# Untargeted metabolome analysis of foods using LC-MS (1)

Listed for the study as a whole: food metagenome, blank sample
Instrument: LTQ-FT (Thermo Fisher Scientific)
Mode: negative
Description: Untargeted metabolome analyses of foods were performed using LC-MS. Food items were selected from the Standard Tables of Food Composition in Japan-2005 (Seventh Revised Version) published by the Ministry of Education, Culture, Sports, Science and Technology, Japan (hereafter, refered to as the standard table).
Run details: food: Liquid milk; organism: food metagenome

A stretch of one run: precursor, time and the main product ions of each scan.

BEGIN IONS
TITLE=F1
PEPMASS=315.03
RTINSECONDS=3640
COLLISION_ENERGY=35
235.0716 100
297.3201 11
271.2601 5
236.1853 4
279.1368 2
296.1627 2
269.0159 2
END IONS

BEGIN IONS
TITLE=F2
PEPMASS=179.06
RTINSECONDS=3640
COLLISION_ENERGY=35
88.9374 100
161.0697 80
119.0054 72
163.8612 61
143.0261 59
135.0837 56
130.8903 53
112.9386 42
137.0489 30
121.1204 30
END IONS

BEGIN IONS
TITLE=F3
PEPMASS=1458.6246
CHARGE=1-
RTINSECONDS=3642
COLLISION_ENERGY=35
1364.5706 100
1414.7858 97
777.5411 77
1151.7324 59
640.4341 47
1244.5975 38
510.2372 34
776.4899 14
825.6531 13
1221.5444 13
END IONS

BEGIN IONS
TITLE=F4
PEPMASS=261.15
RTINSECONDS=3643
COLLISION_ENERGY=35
243.1600 100
END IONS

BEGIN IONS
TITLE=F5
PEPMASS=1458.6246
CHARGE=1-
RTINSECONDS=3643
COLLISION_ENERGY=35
1151.4570 100
1364.4329 68
640.4941 66
1414.6273 62
1152.5519 48
1244.6891 47
510.2480 42
777.4868 39
1365.2766 31
1415.8486 24
END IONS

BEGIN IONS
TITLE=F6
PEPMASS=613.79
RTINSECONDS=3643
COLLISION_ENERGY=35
503.2679 100
576.9643 87
567.3841 68
501.9611 60
493.1880 60
578.2343 54
595.0928 43
483.9559 42
555.3719 40
547.9888 31
END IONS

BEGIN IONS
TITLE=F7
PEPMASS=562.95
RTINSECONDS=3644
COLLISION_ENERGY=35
518.1147 100
545.0582 79
465.3436 69
389.3142 64
526.3248 63
544.1727 46
517.2742 44
457.1325 41
455.4667 38
519.1761 38
END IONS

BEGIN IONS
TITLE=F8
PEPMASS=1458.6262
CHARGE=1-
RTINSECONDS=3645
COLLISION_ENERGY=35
1151.5862 100
640.5618 83
1414.2552 73
1364.3853 56
510.1943 43
1221.4238 39
947.6281 29
1365.0068 29
1244.6119 27
1382.4734 17
END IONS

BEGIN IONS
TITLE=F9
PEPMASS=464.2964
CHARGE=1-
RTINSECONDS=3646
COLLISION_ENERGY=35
428.1720 100
446.1124 54
402.3113 53
420.4463 34
143.0865 20
429.2886 17
418.3211 16
407.4543 16
426.0652 14
402.9212 12
END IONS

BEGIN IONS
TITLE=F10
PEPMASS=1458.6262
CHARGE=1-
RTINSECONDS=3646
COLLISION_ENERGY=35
1151.5688 100
640.3914 72
1414.5692 58
1364.6853 49
777.5895 30
1221.3271 22
510.4020 18
1415.7843 18
1245.3773 17
903.6326 17
END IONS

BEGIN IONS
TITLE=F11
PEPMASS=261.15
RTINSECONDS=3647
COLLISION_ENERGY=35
243.1523 100
217.0903 2
END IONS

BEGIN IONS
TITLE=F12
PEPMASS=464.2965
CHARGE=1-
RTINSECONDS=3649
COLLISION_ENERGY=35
402.4595 100
428.1839 27
420.3329 24
418.1953 21
446.2966 17
400.4138 12
427.4684 10
403.3209 10
426.2456 7
447.0808 6
END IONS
